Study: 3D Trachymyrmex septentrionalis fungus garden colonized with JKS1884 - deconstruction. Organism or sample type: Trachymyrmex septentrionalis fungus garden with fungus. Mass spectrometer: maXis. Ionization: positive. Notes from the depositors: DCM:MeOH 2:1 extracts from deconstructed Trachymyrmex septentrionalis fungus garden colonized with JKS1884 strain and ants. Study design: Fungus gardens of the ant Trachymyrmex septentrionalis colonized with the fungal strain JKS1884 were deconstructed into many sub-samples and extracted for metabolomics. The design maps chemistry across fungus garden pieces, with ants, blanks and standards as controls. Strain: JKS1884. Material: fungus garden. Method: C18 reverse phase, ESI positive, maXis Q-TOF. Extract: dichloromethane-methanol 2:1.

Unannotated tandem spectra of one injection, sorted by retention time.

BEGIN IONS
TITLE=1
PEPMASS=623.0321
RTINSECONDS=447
289.942 7
290.929 4
309.951 4
311.948 4
331.952 9
333.950 4
351.960 8
352.946 4
373.964 4
393.970 23
413.977 15
415.972 13
455.989 21
457.984 5
475.992 22
477.989 33
478.991 4
540.006 100
541.008 11
558.016 30
623.033 95
END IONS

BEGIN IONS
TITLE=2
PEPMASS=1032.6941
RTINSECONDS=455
109.102 2
134.062 2
177.164 2
186.135 2
242.125 2
266.141 2
271.065 2
274.137 2
303.218 2
345.224 3
389.229 2
433.301 4
509.257 2
603.408 2
626.409 2
683.443 2
758.523 7
759.510 3
760.524 2
944.647 3
1030.679 12
1032.701 100
END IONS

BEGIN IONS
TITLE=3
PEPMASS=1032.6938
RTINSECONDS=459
758.516 5
759.515 2
944.644 1
945.646 1
1030.680 1
1032.695 100
END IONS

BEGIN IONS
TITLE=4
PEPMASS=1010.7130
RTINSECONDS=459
213.196 11
255.170 20
256.173 4
268.224 6
270.183 6
270.218 18
271.220 4
340.258 29
368.252 100
369.257 26
374.290 17
439.325 6
467.321 96
468.324 24
487.373 9
524.344 81
525.346 18
526.355 4
544.397 7
637.435 14
638.431 6
736.535 4
END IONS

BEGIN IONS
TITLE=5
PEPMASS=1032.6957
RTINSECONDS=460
109.103 2
131.014 2
137.099 3
184.070 3
270.193 2
289.191 2
301.214 4
406.235 3
407.192 2
443.239 3
465.297 4
468.327 3
505.273 3
577.516 13
591.497 3
592.509 3
624.389 2
758.524 9
759.528 4
900.536 2
1030.693 6
1032.693 100
END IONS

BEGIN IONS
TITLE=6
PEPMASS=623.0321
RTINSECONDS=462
269.935 4
289.943 6
291.938 4
331.954 12
333.949 4
351.961 8
353.954 4
393.970 22
395.968 4
413.976 14
415.972 14
455.986 19
457.983 6
475.994 19
477.988 40
478.986 4
540.006 99
541.007 11
558.016 29
559.016 4
623.032 100
END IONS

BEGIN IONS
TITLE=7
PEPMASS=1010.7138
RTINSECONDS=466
213.196 13
255.167 25
268.228 7
270.220 25
286.233 6
340.259 40
341.262 15
368.254 98
369.258 34
370.262 6
374.286 16
439.326 10
456.348 8
467.324 100
468.322 31
487.377 7
524.344 69
525.347 20
544.393 14
545.395 5
637.428 15
736.541 9
END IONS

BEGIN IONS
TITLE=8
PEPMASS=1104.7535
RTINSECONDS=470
201.092 1
247.128 1
282.246 1
395.251 1
461.317 2
503.322 1
519.371 1
599.490 1
613.432 1
629.374 1
629.429 2
631.450 2
632.468 3
680.646 3
681.661 2
682.635 1
758.514 5
759.513 5
806.559 1
944.675 2
945.658 1
1104.756 100
END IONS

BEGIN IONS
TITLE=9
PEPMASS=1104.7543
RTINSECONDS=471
145.097 6
155.068 8
173.063 8
184.068 8
215.175 6
268.296 7
301.293 6
328.255 6
370.293 6
405.224 6
428.201 5
467.312 8
515.375 6
584.366 8
605.316 6
630.431 7
682.444 6
758.512 14
763.511 6
806.585 6
1102.718 9
1104.762 100
END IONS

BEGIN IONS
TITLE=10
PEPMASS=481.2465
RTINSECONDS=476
106.075 2
123.082 2
131.090 2
153.086 3
191.113 2
228.247 2
235.050 4
249.174 2
256.298 4
270.322 2
275.078 5
284.329 5
302.201 2
357.254 2
377.332 3
425.193 11
426.185 2
463.316 3
479.269 2
479.335 5
479.556 3
481.248 100
END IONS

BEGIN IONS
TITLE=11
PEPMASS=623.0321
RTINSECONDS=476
287.948 4
289.943 6
331.955 8
351.964 6
373.961 5
393.971 20
395.964 4
413.977 14
415.972 12
455.985 14
457.989 5
475.992 20
477.990 37
478.994 4
540.006 92
541.006 10
558.017 29
559.020 4
620.703 7
623.032 100
END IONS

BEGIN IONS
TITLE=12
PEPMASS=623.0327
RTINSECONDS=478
289.942 6
290.928 4
291.940 4
329.956 5
331.952 12
351.961 9
353.957 5
373.966 4
393.968 20
395.968 4
413.976 13
415.970 15
455.989 15
457.984 5
475.992 21
477.989 35
478.988 5
540.005 96
541.008 12
558.015 33
620.705 6
623.029 100
END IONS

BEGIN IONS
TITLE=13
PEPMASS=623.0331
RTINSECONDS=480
269.938 4
289.944 7
290.929 4
311.948 4
329.958 4
331.955 11
333.948 4
351.959 6
373.961 4
393.970 24
413.976 12
415.973 16
455.987 20
457.982 9
475.995 20
477.988 39
540.006 100
541.008 14
558.017 28
559.023 4
620.702 8
623.032 93
END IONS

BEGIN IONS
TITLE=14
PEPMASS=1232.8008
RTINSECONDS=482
758.514 7
759.517 3
760.527 1
986.650 2
987.660 1
1232.802 100
END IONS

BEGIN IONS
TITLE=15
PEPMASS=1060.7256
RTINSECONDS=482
174.104 1
292.191 1
434.314 1
547.317 1
550.344 1
606.648 1
755.491 1
758.516 6
759.516 1
759.543 1
776.520 1
944.636 2
945.626 1
1058.703 1
1060.729 100
END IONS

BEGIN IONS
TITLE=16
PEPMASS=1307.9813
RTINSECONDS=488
451.317 100
452.321 29
453.324 5
469.329 21
470.332 6
879.648 6
880.652 4
END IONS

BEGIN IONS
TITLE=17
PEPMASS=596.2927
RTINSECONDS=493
138.002 1
309.121 1
340.394 1
441.217 3
442.225 1
469.271 1
497.281 7
498.285 2
592.606 1
592.673 10
593.680 28
594.612 1
594.682 8
596.293 100
END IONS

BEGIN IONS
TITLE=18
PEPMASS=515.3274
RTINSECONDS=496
121.101 3
147.120 3
157.098 3
197.036 22
198.039 4
215.047 10
247.734 3
249.171 5
272.108 4
283.272 7
291.078 48
292.083 4
293.063 3
347.139 75
348.141 19
349.134 4
385.167 3
403.201 100
404.208 31
405.178 7
459.264 12
460.265 6
END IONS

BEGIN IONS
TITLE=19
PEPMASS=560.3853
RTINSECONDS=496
131.091 3
147.114 3
197.036 4
217.080 3
219.172 7
260.241 4
291.074 7
292.084 3
299.332 3
340.377 3
340.401 5
347.140 37
348.145 10
356.265 3
386.201 3
403.203 100
404.205 29
405.188 3
459.263 34
460.268 16
515.330 17
516.330 6
END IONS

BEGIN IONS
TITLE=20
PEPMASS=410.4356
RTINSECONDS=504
189.014 12
301.140 18
352.391 100
353.397 23
354.367 2
392.422 4
394.440 81
395.445 11
408.454 6
410.433 15
END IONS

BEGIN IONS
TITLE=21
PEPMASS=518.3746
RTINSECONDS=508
249.064 4
305.126 25
306.132 7
361.190 100
362.193 20
363.174 2
363.198 3
417.253 33
418.258 5
473.318 9
474.323 3
END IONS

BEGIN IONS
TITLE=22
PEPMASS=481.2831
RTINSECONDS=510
480.548 19
481.283 100
481.552 8
END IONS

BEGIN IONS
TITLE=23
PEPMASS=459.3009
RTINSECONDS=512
95.085 3
107.091 2
119.088 3
147.118 6
148.117 4
159.024 8
177.084 3
189.135 2
235.052 95
236.052 13
253.057 2
291.115 100
292.118 9
293.117 4
332.138 2
337.366 3
347.176 95
348.178 17
349.183 3
403.236 6
416.307 3
439.436 3
END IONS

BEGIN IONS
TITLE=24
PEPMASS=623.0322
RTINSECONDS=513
269.935 4
289.943 7
311.946 4
331.954 11
351.958 7
353.955 4
373.962 5
393.970 19
395.964 4
413.975 12
415.971 13
455.987 17
457.983 6
475.993 21
477.988 38
478.988 4
540.005 100
541.006 12
558.018 30
559.018 4
620.706 13
623.032 96
END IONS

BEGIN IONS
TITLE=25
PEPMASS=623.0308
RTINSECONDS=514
287.946 6
289.943 6
290.927 5
311.948 4
329.958 4
331.953 10
351.957 8
353.954 5
393.969 19
413.976 14
415.970 15
455.987 19
457.984 6
475.991 23
477.989 40
478.988 5
540.005 99
541.008 11
558.015 33
559.018 5
620.705 20
623.032 100
END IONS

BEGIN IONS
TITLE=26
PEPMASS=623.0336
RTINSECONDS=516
287.946 4
289.944 7
331.953 10
351.960 8
393.970 19
395.967 5
413.975 11
415.972 12
455.985 19
457.982 5
475.994 22
477.988 39
540.004 91
541.006 12
558.015 34
559.020 4
620.705 19
623.031 100
END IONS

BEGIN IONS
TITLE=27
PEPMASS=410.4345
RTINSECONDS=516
100.114 4
338.387 2
350.347 3
352.393 100
353.398 21
354.401 3
394.439 96
395.393 2
395.442 18
408.335 2
408.459 4
410.434 22
END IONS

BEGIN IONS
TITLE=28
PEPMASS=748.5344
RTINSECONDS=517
184.076 8
260.177 1
265.259 1
318.247 1
319.227 1
354.408 1
496.329 1
524.323 1
525.355 1
568.475 1
586.481 1
603.533 1
604.542 2
605.547 1
730.520 1
732.583 1
746.842 1
748.537 100
END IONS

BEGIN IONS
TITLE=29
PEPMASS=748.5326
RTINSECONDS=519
184.074 100
185.079 17
209.132 4
222.137 6
233.223 5
293.209 6
321.185 16
339.291 5
434.294 5
438.196 4
493.380 5
525.352 13
569.510 5
575.511 7
603.534 15
604.539 18
605.540 12
606.560 5
607.556 4
746.832 5
746.866 5
748.538 77
END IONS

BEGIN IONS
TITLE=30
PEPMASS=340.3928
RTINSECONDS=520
95.088 1
97.068 1
97.106 1
125.102 1
130.129 1
284.294 1
338.340 16
340.392 100
END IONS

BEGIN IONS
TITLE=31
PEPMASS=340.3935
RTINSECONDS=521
95.088 1
97.104 1
109.103 1
116.111 1
117.070 1
140.110 1
149.128 1
228.231 1
254.253 1
284.286 1
298.310 1
320.326 1
338.339 22
340.391 100
END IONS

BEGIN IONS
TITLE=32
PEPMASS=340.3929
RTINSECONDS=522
100.085 1
100.112 1
109.100 1
135.118 1
137.101 1
156.141 1
201.168 1
226.232 1
256.298 1
272.313 1
296.271 1
296.328 1
320.323 1
338.341 29
340.393 100
END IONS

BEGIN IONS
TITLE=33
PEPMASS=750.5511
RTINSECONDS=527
184.075 2
320.261 1
354.404 1
496.328 1
588.490 1
732.543 1
750.551 100
END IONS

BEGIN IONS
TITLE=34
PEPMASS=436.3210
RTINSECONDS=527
95.088 6
107.085 4
111.083 3
123.114 3
127.042 3
137.087 3
157.100 3
196.199 3
207.226 3
213.160 3
215.151 4
239.144 3
250.156 3
253.212 4
261.119 5
349.183 3
353.389 3
397.327 3
408.295 3
420.458 3
434.347 4
436.320 100
END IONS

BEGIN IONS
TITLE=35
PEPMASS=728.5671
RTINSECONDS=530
149.137 6
151.105 7
164.009 6
176.994 6
184.075 34
247.242 6
259.244 21
266.244 6
272.262 18
276.269 100
277.270 23
294.276 7
354.400 6
368.325 11
530.499 7
531.504 8
532.527 6
548.500 10
575.502 6
589.519 10
589.558 7
685.432 6
END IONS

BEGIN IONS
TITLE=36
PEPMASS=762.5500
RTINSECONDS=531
164.009 3
184.074 44
185.076 5
236.149 10
239.241 6
247.167 5
263.237 6
295.191 4
313.273 10
337.263 7
350.275 4
480.378 5
498.378 25
499.378 9
502.407 5
503.417 3
575.505 34
576.503 12
577.515 15
578.535 3
760.600 18
762.549 100
END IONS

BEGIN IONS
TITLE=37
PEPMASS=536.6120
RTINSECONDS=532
253.043 8
254.045 1
271.056 1
282.275 1
284.331 5
285.334 1
300.328 1
307.109 1
309.105 8
310.107 1
327.116 1
363.173 2
365.166 9
366.170 1
383.181 1
421.223 1
441.218 3
497.278 14
498.278 2
499.274 3
534.595 3
536.611 100
END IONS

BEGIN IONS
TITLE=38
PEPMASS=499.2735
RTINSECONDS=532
107.089 6
111.119 4
131.058 3
137.075 4
171.015 3
184.073 4
184.216 4
197.168 3
203.181 5
215.166 3
219.177 31
243.186 3
261.189 4
269.313 3
284.326 4
311.107 3
455.346 3
456.312 4
496.554 12
497.389 7
497.571 4
499.278 100
END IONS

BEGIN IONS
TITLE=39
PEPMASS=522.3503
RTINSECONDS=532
95.089 65
96.084 31
149.098 27
149.132 35
152.107 29
161.093 50
201.177 29
212.240 36
239.239 33
240.238 36
254.052 37
254.286 36
267.267 48
268.299 99
270.312 35
298.323 51
309.108 65
334.329 33
356.400 29
367.217 30
481.347 74
520.578 100
END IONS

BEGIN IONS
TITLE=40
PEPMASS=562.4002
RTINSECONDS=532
251.047 19
282.276 5
284.336 2
307.110 39
308.112 9
309.330 2
310.312 3
363.122 3
363.170 100
364.177 28
365.176 4
419.232 30
420.235 8
475.300 11
476.306 2
END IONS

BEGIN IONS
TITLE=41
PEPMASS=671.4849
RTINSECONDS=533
209.115 17
211.058 13
223.132 19
263.163 15
303.155 13
335.218 15
359.257 22
391.244 28
418.269 29
431.276 59
432.286 17
445.291 18
487.339 17
488.345 17
531.363 17
542.391 46
543.384 15
583.395 100
584.402 40
585.397 15
653.480 14
671.485 33
END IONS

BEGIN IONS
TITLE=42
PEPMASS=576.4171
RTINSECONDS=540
95.087 6
121.097 3
131.086 4
147.114 3
149.126 3
175.012 3
239.239 4
241.196 3
251.047 12
277.225 4
307.111 40
308.114 5
326.372 4
363.172 100
364.173 23
365.178 3
419.234 36
420.237 8
475.291 13
476.300 4
573.477 3
574.502 3
END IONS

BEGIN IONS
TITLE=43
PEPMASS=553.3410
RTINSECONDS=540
237.119 4
267.268 18
268.271 6
280.259 4
284.337 7
285.332 4
296.333 16
297.333 6
298.310 4
300.326 3
301.329 3
356.386 12
357.392 6
441.213 15
442.221 6
497.276 100
498.227 3
498.281 32
499.277 3
534.597 3
550.591 66
551.595 40
END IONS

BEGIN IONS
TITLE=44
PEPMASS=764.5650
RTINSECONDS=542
109.103 2
133.102 2
164.006 7
184.071 5
236.149 9
313.269 4
317.215 3
498.382 8
499.380 9
502.408 3
575.511 4
576.509 4
577.512 5
578.522 3
603.540 4
625.527 4
734.610 3
760.605 10
761.613 7
762.607 4
762.640 4
764.567 100
END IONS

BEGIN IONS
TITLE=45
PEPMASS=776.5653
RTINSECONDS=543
184.074 1
346.274 1
496.324 1
614.510 1
776.566 100
END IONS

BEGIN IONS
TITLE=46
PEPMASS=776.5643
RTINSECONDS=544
184.072 2
299.060 1
346.275 1
496.322 1
758.550 1
776.565 100
END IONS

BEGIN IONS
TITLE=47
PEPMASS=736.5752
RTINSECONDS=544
236.151 56
259.242 31
276.266 77
277.272 17
280.261 43
294.278 11
306.277 8
346.307 8
376.318 20
456.368 16
474.376 100
475.382 20
476.384 10
480.363 8
496.365 13
498.378 42
499.377 12
500.389 11
538.498 9
556.512 9
734.480 9
734.591 40
END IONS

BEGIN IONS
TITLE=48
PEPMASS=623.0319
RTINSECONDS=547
269.935 5
289.943 6
291.934 4
300.327 6
331.950 11
333.950 5
351.958 8
353.954 5
393.970 28
395.973 4
413.975 13
415.973 16
455.985 17
457.984 6
475.991 24
477.988 39
478.986 7
540.005 100
541.007 10
558.016 40
620.705 29
623.033 93
END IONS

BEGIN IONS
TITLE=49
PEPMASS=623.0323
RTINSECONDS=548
287.946 5
289.941 9
291.939 5
300.327 7
329.962 4
331.953 10
351.955 9
393.969 23
395.972 4
413.977 10
415.971 18
455.986 18
457.979 6
475.990 23
477.988 36
478.992 5
540.005 100
541.009 10
558.017 32
559.018 5
620.704 24
623.031 99
END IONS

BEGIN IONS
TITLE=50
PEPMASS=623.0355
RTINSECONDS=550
287.951 5
289.946 6
290.930 5
300.329 5
331.956 12
351.965 9
353.958 5
371.968 5
373.964 5
393.971 23
413.978 12
415.975 15
455.992 19
457.988 6
475.997 21
477.993 39
540.011 97
541.014 10
558.020 32
559.031 6
620.710 23
623.040 100
END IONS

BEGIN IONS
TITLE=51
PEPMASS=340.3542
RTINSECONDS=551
228.228 1
320.336 1
338.272 1
338.340 17
340.358 100
END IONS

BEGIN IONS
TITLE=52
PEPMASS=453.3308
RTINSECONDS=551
187.037 62
188.043 4
282.313 4
300.327 100
301.329 13
END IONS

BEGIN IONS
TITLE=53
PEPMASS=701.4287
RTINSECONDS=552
111.120 1
177.128 1
284.293 1
317.214 1
339.283 1
489.349 1
495.261 1
522.520 1
563.499 1
601.526 1
603.519 1
701.427 100
END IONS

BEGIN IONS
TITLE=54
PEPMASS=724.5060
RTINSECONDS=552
206.191 19
439.195 18
493.246 19
495.262 27
496.270 15
511.263 75
512.261 16
549.313 44
550.317 14
551.340 22
567.327 80
568.335 29
605.377 68
606.380 31
607.379 21
623.387 100
624.388 33
661.438 58
662.445 29
679.453 77
680.452 42
681.443 13
END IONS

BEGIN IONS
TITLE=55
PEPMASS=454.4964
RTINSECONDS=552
187.039 8
282.316 5
300.323 100
301.326 14
302.330 3
452.518 15
END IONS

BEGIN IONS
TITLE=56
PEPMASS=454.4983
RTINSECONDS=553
200.239 2
282.313 9
300.324 100
301.328 19
302.333 3
452.515 17
END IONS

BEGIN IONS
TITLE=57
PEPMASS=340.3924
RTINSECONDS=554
123.110 2
137.133 2
149.095 2
170.155 2
179.141 2
207.009 3
214.097 2
224.214 2
256.261 2
322.338 2
338.340 70
340.394 100
END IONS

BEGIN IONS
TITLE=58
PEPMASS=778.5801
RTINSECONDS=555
184.074 1
496.324 1
598.512 1
778.581 100
END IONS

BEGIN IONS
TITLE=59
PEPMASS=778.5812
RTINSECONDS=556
184.074 2
348.288 1
496.321 1
598.512 1
616.517 1
617.534 1
707.631 1
778.580 100
END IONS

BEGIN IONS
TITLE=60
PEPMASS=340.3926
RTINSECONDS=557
102.096 2
110.099 2
121.101 2
124.113 2
137.081 2
149.094 2
163.147 3
175.075 3
186.182 3
213.139 2
220.839 2
237.089 2
270.280 4
273.293 2
319.094 2
320.327 4
321.328 3
322.344 8
338.343 39
340.390 100
END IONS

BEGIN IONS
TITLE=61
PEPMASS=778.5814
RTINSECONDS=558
127.039 3
137.097 3
164.147 2
184.077 16
209.114 2
233.158 2
240.213 2
259.208 3
310.107 2
337.279 4
355.067 2
359.029 2
497.320 2
575.510 2
599.497 3
631.429 2
707.634 4
774.579 4
774.884 2
775.600 3
776.576 6
778.583 100
END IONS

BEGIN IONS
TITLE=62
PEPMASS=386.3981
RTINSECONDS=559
119.088 2
120.084 2
184.214 3
267.264 2
268.273 3
278.280 2
282.314 64
283.316 16
284.330 100
285.333 12
296.288 3
300.277 2
300.325 86
301.329 15
302.325 2
324.361 3
342.368 3
368.387 12
369.390 6
383.403 5
384.325 2
384.399 2
END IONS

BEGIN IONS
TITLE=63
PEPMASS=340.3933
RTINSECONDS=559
97.106 3
119.088 2
123.120 3
135.089 2
156.137 2
252.275 2
281.103 2
322.342 3
323.122 2
323.335 2
323.356 2
338.276 4
338.341 28
338.384 3
340.392 100
END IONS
